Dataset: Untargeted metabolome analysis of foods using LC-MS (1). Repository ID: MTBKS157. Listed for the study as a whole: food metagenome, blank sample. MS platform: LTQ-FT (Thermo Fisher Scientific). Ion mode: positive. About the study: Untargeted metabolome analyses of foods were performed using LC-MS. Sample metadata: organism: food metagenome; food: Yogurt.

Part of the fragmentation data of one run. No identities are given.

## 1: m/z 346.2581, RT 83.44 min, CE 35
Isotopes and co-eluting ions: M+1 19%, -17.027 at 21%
- 120.935	0.28
- 150.980	0.21
- 163.000	0.14
- 197.121	0.18
- 201.098	0.14
- 211.100	0.28
- 221.113	0.25
- 235.125	0.14
- 239.143	0.29
- 245.987	0.15
- 251.262	0.35
- 261.111	0.16
- 276.974	0.23
- 279.190	0.76
- 293.694	0.19
- 297.190	0.43
- 299.216	0.15
- 305.119	0.19
- 314.967	0.50
- 327.755	1.00
- 328.382	0.85
- 329.002	0.91

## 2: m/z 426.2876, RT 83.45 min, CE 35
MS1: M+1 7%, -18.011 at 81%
- 165.061	0.05
- 213.030	0.06
- 243.125	0.17
- 270.237	0.11
- 310.108	0.05
- 314.151	0.07
- 339.184	0.07
- 356.236	0.06
- 360.157	0.14
- 367.264	0.17
- 368.326	0.05
- 371.989	0.07
- 382.419	0.05
- 385.002	0.14
- 389.241	0.04
- 390.790	0.13
- 406.266	0.07
- 407.788	0.41
- 408.393	1.00
- 411.284	0.08

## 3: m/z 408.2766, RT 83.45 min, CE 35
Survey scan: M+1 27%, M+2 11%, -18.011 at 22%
- 158.976	0.06
- 162.851	0.15
- 185.940	0.06
- 198.960	0.08
- 207.141	0.06
- 211.228	0.07
- 213.103	0.24
- 241.113	0.06
- 259.265	0.08
- 264.904	0.10
- 271.306	0.09
- 306.772	0.16
- 322.868	0.08
- 337.211	0.09
- 341.230	0.94
- 343.151	0.09
- 355.367	0.11
- 359.053	0.25
- 363.219	0.06
- 377.077	0.07
- 390.295	1.00
- 391.299	0.16

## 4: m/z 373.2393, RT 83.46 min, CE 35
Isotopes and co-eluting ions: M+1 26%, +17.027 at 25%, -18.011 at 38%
- 160.840	0.11
- 173.122	0.06
- 187.193	0.04
- 197.081	0.07
- 273.175	0.05
- 279.268	0.36
- 281.317	0.21
- 311.370	0.10
- 327.142	0.09
- 337.175	0.10
- 354.783	0.15
- 355.416	1.00

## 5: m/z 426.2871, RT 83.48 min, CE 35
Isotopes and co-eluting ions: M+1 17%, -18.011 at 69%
- 160.954	0.09
- 185.065	0.07
- 223.192	0.12
- 265.088	0.06
- 268.268	0.06
- 281.197	0.10
- 348.172	0.07
- 350.849	0.16
- 352.761	0.09
- 357.183	0.15
- 359.192	0.07
- 364.299	0.09
- 367.302	0.19
- 368.118	0.05
- 376.954	0.10
- 381.198	0.07
- 384.177	0.05
- 390.326	0.05
- 396.369	0.10
- 407.412	0.13
- 408.229	1.00
- 409.116	0.29

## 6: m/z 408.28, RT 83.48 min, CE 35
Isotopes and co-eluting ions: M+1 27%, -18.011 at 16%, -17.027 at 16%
- 136.990	0.13
- 177.029	0.06
- 197.083	0.20
- 212.999	0.06
- 217.107	0.22
- 243.079	0.50
- 247.176	0.07
- 251.001	0.39
- 265.208	0.05
- 273.206	0.22
- 283.271	0.10
- 293.083	0.06
- 307.318	0.08
- 323.172	0.75
- 324.032	0.13
- 341.396	0.57
- 358.939	0.47
- 367.279	0.46
- 373.083	0.61
- 390.414	1.00
- 391.268	0.20
- 399.129	0.28

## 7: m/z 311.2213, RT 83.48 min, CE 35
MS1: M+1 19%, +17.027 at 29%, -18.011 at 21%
- 211.102	0.04
- 251.284	0.04
- 253.206	0.08
- 275.225	0.17
- 293.258	1.00
- 302.243	0.04

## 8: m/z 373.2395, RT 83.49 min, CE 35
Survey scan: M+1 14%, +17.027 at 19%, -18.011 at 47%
- 135.028	0.08
- 197.015	0.08
- 209.177	0.05
- 263.289	0.04
- 264.793	0.05
- 279.255	0.33
- 281.142	0.24
- 284.223	0.07
- 285.152	0.06
- 337.412	0.09
- 345.170	0.06
- 355.347	1.00
- 356.399	0.07

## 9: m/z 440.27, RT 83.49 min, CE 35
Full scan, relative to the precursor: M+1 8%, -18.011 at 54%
- 159.207	0.06
- 193.156	0.12
- 245.173	0.09
- 287.180	0.06
- 291.101	0.05
- 309.242	0.07
- 310.173	0.18
- 322.229	0.09
- 324.176	0.05
- 339.263	0.06
- 345.890	0.24
- 353.191	0.16
- 356.957	0.15
- 391.040	0.10
- 402.398	0.10
- 405.247	0.09
- 409.163	0.06
- 421.229	0.32
- 422.221	1.00
- 423.417	0.15
- 430.861	0.21
- 431.679	0.11

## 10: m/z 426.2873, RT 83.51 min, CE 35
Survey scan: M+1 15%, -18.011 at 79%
- 121.019	0.04
- 151.127	0.07
- 239.264	0.25
- 253.287	0.06
- 269.251	0.09
- 283.347	0.14
- 296.354	0.06
- 368.205	0.07
- 384.870	0.09
- 390.104	0.10
- 395.271	0.06
- 408.381	1.00
- 409.671	0.07
- 411.233	0.25

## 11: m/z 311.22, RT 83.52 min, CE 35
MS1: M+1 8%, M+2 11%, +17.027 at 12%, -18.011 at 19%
- 124.957	0.04
- 211.093	0.05
- 225.108	0.07
- 251.048	0.06
- 265.232	0.04
- 275.243	0.15
- 293.257	1.00

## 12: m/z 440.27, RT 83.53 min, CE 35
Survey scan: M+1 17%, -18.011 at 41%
- 132.901	0.12
- 135.019	0.09
- 151.067	0.09
- 169.013	0.05
- 185.179	0.05
- 221.102	0.07
- 225.248	0.24
- 245.272	0.10
- 287.168	0.09
- 299.837	0.05
- 339.384	0.07
- 355.108	0.07
- 357.059	0.13
- 370.815	0.05
- 381.916	0.05
- 387.257	0.40
- 403.314	0.24
- 409.486	0.14
- 417.371	0.04
- 422.161	1.00
- 422.792	0.08
- 430.346	0.05

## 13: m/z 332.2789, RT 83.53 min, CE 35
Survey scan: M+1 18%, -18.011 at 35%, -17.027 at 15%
- 161.173	0.09
- 163.177	0.33
- 169.016	0.15
- 203.143	0.09
- 208.856	0.35
- 223.161	0.12
- 227.194	0.10
- 237.137	0.26
- 239.051	0.19
- 254.915	0.23
- 262.997	0.15
- 272.336	0.12
- 276.143	0.10
- 278.285	0.09
- 279.283	0.37
- 283.047	0.12
- 290.989	0.22
- 301.194	0.25
- 308.237	0.25
- 314.205	0.60
- 314.943	1.00
- 324.043	0.19

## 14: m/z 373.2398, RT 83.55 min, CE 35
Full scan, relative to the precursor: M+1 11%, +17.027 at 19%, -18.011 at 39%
- 225.160	0.06
- 239.167	0.04
- 265.241	0.06
- 272.973	0.05
- 279.158	0.32
- 281.275	0.09
- 306.278	0.05
- 311.336	0.08
- 313.073	0.12
- 355.210	1.00

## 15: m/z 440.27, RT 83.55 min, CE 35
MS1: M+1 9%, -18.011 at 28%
- 156.980	0.05
- 174.969	0.05
- 185.204	0.06
- 217.111	0.09
- 223.213	0.06
- 239.160	0.04
- 281.294	0.06
- 283.103	0.08
- 294.966	0.04
- 324.043	0.11
- 351.802	0.09
- 353.285	0.48
- 355.431	0.11
- 364.977	0.04
- 365.940	0.05
- 379.425	0.09
- 387.174	0.15
- 394.228	0.04
- 421.795	0.59
- 422.431	1.00
- 423.434	0.14

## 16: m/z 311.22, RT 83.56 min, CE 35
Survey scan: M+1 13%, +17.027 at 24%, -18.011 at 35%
- 185.171	0.04
- 251.266	0.07
- 253.154	0.04
- 265.271	0.05
- 267.088	0.06
- 275.297	0.26
- 293.128	1.00

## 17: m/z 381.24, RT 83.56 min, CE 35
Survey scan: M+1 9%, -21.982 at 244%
- 197.021	0.05
- 289.259	0.05
- 291.196	0.15
- 339.880	0.10
- 350.668	0.17
- 363.229	1.00
- 371.951	0.07

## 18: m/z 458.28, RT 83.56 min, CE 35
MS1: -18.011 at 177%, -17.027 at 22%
- 160.910	0.13
- 198.869	0.13
- 235.914	0.10
- 267.113	0.08
- 330.181	0.13
- 333.881	0.28
- 336.324	0.10
- 340.146	0.15
- 351.255	0.24
- 363.289	0.14
- 371.135	0.25
- 389.090	0.12
- 390.304	0.14
- 391.481	0.10
- 394.263	0.17
- 399.276	0.15
- 402.260	0.19
- 412.390	0.26
- 422.894	0.68
- 440.204	0.78
- 441.082	1.00
- 449.246	0.11

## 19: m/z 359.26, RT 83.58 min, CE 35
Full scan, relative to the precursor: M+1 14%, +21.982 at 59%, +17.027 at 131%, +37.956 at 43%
- 251.264	0.23
- 265.289	0.07
- 323.354	0.05
- 341.219	1.00

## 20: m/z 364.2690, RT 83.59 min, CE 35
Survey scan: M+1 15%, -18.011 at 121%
- 115.064	0.13
- 127.132	0.13
- 135.074	0.09
- 161.012	0.11
- 182.906	0.14
- 203.098	0.57
- 211.173	0.41
- 243.266	0.11
- 255.215	0.13
- 274.054	0.17
- 277.308	0.10
- 287.230	0.10
- 305.056	0.63
- 315.050	0.12
- 323.161	0.09
- 328.379	0.13
- 329.121	0.28
- 332.236	0.10
- 333.363	0.17
- 341.170	0.08
- 346.313	0.64
- 347.263	1.00

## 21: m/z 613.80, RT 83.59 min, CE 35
- 190.969	0.12
- 221.265	0.20
- 242.950	0.18
- 300.271	0.12
- 306.929	0.20
- 308.882	0.15
- 312.250	0.22
- 334.187	0.10
- 344.167	0.16
- 353.226	0.41
- 388.268	0.44
- 403.866	0.23
- 417.179	0.23
- 423.484	0.09
- 520.233	0.14
- 533.620	0.18
- 567.255	0.41
- 577.132	0.25
- 578.438	0.21
- 595.268	1.00
- 596.453	0.87
- 604.585	0.58

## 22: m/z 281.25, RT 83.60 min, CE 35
- 94.960	0.05
- 109.013	0.05
- 135.112	0.05
- 136.875	0.05
- 147.120	0.05
- 149.167	0.05
- 170.987	0.07
- 175.117	0.09
- 179.172	0.06
- 183.149	0.06
- 199.212	0.15
- 211.085	0.10
- 225.154	0.06
- 235.055	0.05
- 239.224	0.11
- 245.223	0.53
- 263.299	1.00

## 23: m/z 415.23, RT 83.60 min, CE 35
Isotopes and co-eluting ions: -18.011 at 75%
- 169.096	0.23
- 225.119	0.18
- 247.208	0.19
- 256.917	0.18
- 273.329	0.16
- 279.146	0.19
- 283.280	0.22
- 285.203	0.27
- 287.143	0.17
- 292.949	0.16
- 296.364	0.25
- 299.036	0.32
- 323.279	0.32
- 327.263	0.23
- 329.343	0.17
- 341.276	0.17
- 358.723	0.15
- 383.344	0.30
- 395.144	0.16
- 397.301	1.00
- 398.087	0.19
- 405.155	0.19

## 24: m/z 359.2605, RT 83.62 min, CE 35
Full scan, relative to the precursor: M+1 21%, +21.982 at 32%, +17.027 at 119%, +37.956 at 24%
- 247.192	0.04
- 251.257	0.20
- 265.310	0.06
- 341.195	1.00

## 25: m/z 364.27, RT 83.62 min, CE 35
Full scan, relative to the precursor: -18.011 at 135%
- 135.141	0.07
- 136.979	0.25
- 151.184	0.19
- 160.982	0.10
- 189.185	0.10
- 202.981	0.32
- 225.217	0.04
- 252.115	0.07
- 275.786	0.04
- 277.346	0.15
- 279.182	0.06
- 293.245	0.07
- 297.293	0.08
- 300.229	0.09
- 305.092	0.31
- 314.227	0.04
- 315.060	0.15
- 328.698	0.13
- 337.693	0.11
- 346.398	0.99
- 347.195	1.00
- 355.349	0.05

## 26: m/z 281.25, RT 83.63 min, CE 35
- 95.010	0.05
- 149.070	0.09
- 151.150	0.04
- 161.143	0.04
- 175.025	0.08
- 183.015	0.05
- 189.124	0.08
- 197.205	0.09
- 199.164	0.05
- 208.142	0.05
- 211.246	0.05
- 217.165	0.04
- 221.107	0.05
- 223.147	0.07
- 225.214	0.10
- 235.108	0.07
- 239.231	0.13
- 245.309	0.71
- 250.203	0.05
- 263.146	1.00

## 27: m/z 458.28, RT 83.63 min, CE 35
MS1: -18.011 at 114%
- 179.111	0.15
- 195.194	0.13
- 212.976	0.25
- 225.187	0.24
- 240.974	0.17
- 255.096	0.11
- 271.847	0.12
- 283.322	0.37
- 344.071	0.17
- 355.436	0.15
- 397.241	0.22
- 409.224	0.29
- 412.163	0.28
- 422.415	0.24
- 423.082	0.17
- 427.115	0.17
- 429.298	0.20
- 435.192	0.21
- 439.436	0.54
- 440.239	1.00
- 441.295	0.72
- 449.178	0.17

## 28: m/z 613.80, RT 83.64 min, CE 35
- 255.262	0.09
- 274.243	0.06
- 281.136	0.06
- 333.243	0.18
- 334.802	0.05
- 401.671	0.13
- 412.254	0.17
- 418.831	0.28
- 432.952	0.06
- 439.433	0.05
- 441.386	0.06
- 513.315	0.35
- 543.165	0.14
- 551.512	0.13
- 558.568	0.17
- 560.380	0.08
- 567.362	0.08
- 578.370	0.06
- 595.164	0.27
- 596.314	1.00
- 597.168	0.19
- 605.318	0.21

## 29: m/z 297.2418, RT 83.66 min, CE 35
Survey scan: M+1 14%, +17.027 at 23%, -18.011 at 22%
- 239.166	0.10
- 261.233	0.05
- 279.165	1.00

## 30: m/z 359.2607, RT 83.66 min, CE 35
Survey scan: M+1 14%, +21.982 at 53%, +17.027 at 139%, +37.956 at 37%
- 247.161	0.06
- 265.150	0.15
- 313.301	0.08
- 323.297	0.08
- 341.310	1.00
